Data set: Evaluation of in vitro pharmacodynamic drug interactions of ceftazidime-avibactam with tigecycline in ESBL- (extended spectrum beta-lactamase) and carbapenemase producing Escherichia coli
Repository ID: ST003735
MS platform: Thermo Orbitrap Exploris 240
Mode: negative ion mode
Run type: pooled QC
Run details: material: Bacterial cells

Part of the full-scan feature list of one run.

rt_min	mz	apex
7.70	257.8192	7.5e5
7.70	217.0031	6.6e5
7.70	156.9910	2.7e5
7.70	203.0232	1.6e5
7.71	60.0174	2.1e6
7.71	179.9557	2.1e5
7.72	61.0181	1.7e6
7.72	164.8368	9.3e5
7.72	174.8396	8.5e4
7.73	134.8948	8.5e5
7.73	170.8357	1.3e5
7.74	166.8360	6.0e5
7.74	182.9338	9.9e4
7.74	234.9759	8.1e4
7.74	500.6575	7.9e4
7.75	128.8923	2.2e6
7.75	132.8865	8.1e5
7.75	276.9779	3.3e5
7.75	300.9680	1.6e5
7.75	275.9816	8.5e4
7.76	312.9084	4.7e5
7.77	60.0173	1.9e6
7.77	311.9122	1.2e5
7.77	336.8986	1.2e5
7.77	172.8425	7.4e4
7.78	166.8360	4.5e5
7.79	330.9191	5.8e5
7.79	329.9228	1.5e5
7.80	276.9316	3.2e5
7.80	257.9248	1.0e5
7.82	60.0173	1.1e6
7.83	133.0522	5.1e5
7.84	140.9760	7.5e4
7.85	131.0351	4.5e5
7.85	129.0195	7.9e4
7.86	133.0522	5.9e5
7.86	116.0354	4.7e5
7.86	187.0977	4.1e5
7.86	173.0820	3.9e5
7.86	88.0041	2.6e5
7.86	159.0664	2.3e5
7.86	99.0088	2.0e5
7.86	121.0329	1.6e5
7.86	151.0263	1.4e5
7.86	102.0197	1.4e5
7.86	201.1133	1.3e5
7.87	73.0295	1.0e6
7.87	145.0508	4.0e5
7.87	105.0194	2.7e5
7.87	70.9461	1.4e5
7.87	215.1289	1.2e5
7.87	129.0325	9.8e4
7.88	63.9927	7.6e4
7.89	112.9857	2.7e5
7.89	112.9994	8.1e4
7.90	198.9544	7.2e5
7.90	147.0679	1.2e5
7.90	130.0511	9.7e4
7.91	164.8397	7.2e5
7.91	197.9581	1.8e5
7.91	144.0304	8.7e4
7.91	275.9353	7.9e4
7.91	185.0505	7.0e4
7.92	94.9251	5.0e5
7.92	258.9211	3.8e5
7.92	199.9540	8.6e4
7.93	332.9162	2.6e5
7.93	142.0511	1.6e5
7.93	288.9089	9.6e4
7.95	75.0088	5.7e5
7.95	331.9191	1.5e5
7.96	176.8262	2.8e5
7.96	276.9779	2.5e5
7.96	286.9121	2.2e5
7.96	314.9055	1.7e5
7.96	313.9084	1.3e5
7.96	135.0760	1.2e5
7.97	128.8923	1.7e6
7.97	208.9347	1.1e6
7.97	141.0170	1.1e6
7.97	210.9317	4.8e5
7.97	171.8343	2.9e5
7.97	250.9816	1.8e5
7.97	98.0248	1.4e5
7.97	146.0460	9.0e4
7.98	162.8425	1.8e6
7.98	159.9056	1.2e6
7.98	92.9281	8.6e5
7.98	167.8345	7.8e5
7.98	192.9587	2.2e5
7.98	179.9557	2.2e5
7.98	187.0725	1.3e5
7.98	278.9750	1.3e5
7.98	160.8438	1.3e5
7.98	181.9528	9.1e4
7.98	252.9787	8.7e4
7.98	119.0351	7.9e4
7.99	164.8397	1.6e6
7.99	134.8948	1.0e6
7.99	132.8680	7.4e5
7.99	166.8351	6.0e5
7.99	186.9248	4.7e5
7.99	176.8262	4.4e5
7.99	156.9909	4.3e5
7.99	166.8367	3.9e5
7.99	136.8918	3.1e5
7.99	194.9059	2.6e5
7.99	134.8662	2.6e5
7.99	159.8453	2.0e5
7.99	206.9746	1.9e5
7.99	297.2435	1.4e5
7.99	194.9558	1.0e5
7.99	169.8316	7.2e4
7.99	177.8601	6.9e4
7.99	183.9272	6.9e4
8.00	89.0244	1.2e6
8.00	164.8363	9.4e5
8.00	219.8454	2.7e5
8.00	176.9812	2.3e5
8.00	87.0088	2.0e5
8.00	189.8615	1.4e5
8.00	101.0245	1.4e5
8.00	169.8340	1.3e5
8.00	61.9873	1.1e5
8.00	176.8367	8.2e4
8.00	271.2279	7.8e4
8.00	191.8586	7.7e4
8.00	213.8798	7.5e4
8.01	195.8109	2.2e6
8.01	60.0172	2.2e6
8.01	153.8688	4.3e5
8.01	134.8650	4.0e5
8.01	201.8021	2.6e5
8.01	116.9726	2.5e5
8.01	136.8634	1.8e5
8.01	253.8268	1.5e5
8.01	256.8220	1.4e5
8.01	258.8189	1.3e5
8.01	119.9471	1.2e5
8.01	261.8132	1.2e5
8.01	316.7228	1.2e5
8.01	210.9463	1.1e5
8.01	105.9895	1.1e5
8.01	318.7201	9.1e4
8.02	108.9020	5.5e5
8.02	110.8991	3.5e5
8.02	269.2123	2.5e5
8.02	146.9661	1.2e5
8.02	123.9022	1.1e5
8.02	332.6970	9.9e4
8.02	171.1028	9.9e4
8.02	85.9997	8.6e4
8.03	83.0251	6.9e5
8.03	94.9655	9.6e4
8.03	135.9210	7.5e4
8.04	134.9434	6.3e5
8.04	221.0307	5.1e5
8.04	102.0561	1.4e5
8.04	118.9696	9.0e4
8.04	85.0295	7.1e4
8.05	156.9633	1.4e5
8.05	129.0558	1.3e5
8.05	90.0189	1.1e5
8.05	404.8307	9.7e4
8.05	502.8075	8.1e4
8.06	157.0174	1.8e5
8.06	304.8560	9.8e4
8.06	402.8333	9.4e4
8.06	306.8532	8.6e4
8.07	156.9933	9.3e5
8.07	299.0024	2.4e5
8.07	156.9974	1.9e5
8.07	410.9037	7.6e4
8.07	136.9417	7.3e4
8.08	328.9005	9.7e5
8.08	159.9654	2.0e5
8.08	414.8594	7.9e4
8.08	510.8387	7.9e4
8.08	626.8268	6.9e4
8.09	426.8777	9.4e5
8.09	524.8543	6.0e5
8.09	336.9712	5.2e5
8.09	330.8980	5.0e5
8.09	720.8075	1.9e5
8.09	118.9309	1.3e5
8.09	430.8729	1.2e5
8.09	412.8621	1.0e5
8.09	818.7847	9.6e4
8.09	408.9117	9.4e4
8.09	500.8098	8.0e4
8.09	820.7819	7.9e4
8.09	728.8782	7.5e4
8.10	646.8752	1.5e6
8.10	534.8830	5.9e5
8.10	744.8520	5.9e5
8.10	526.8518	3.8e5
8.10	622.8309	3.7e5
8.10	632.8597	3.2e5
8.10	240.9522	2.8e5
8.10	454.9177	2.4e5
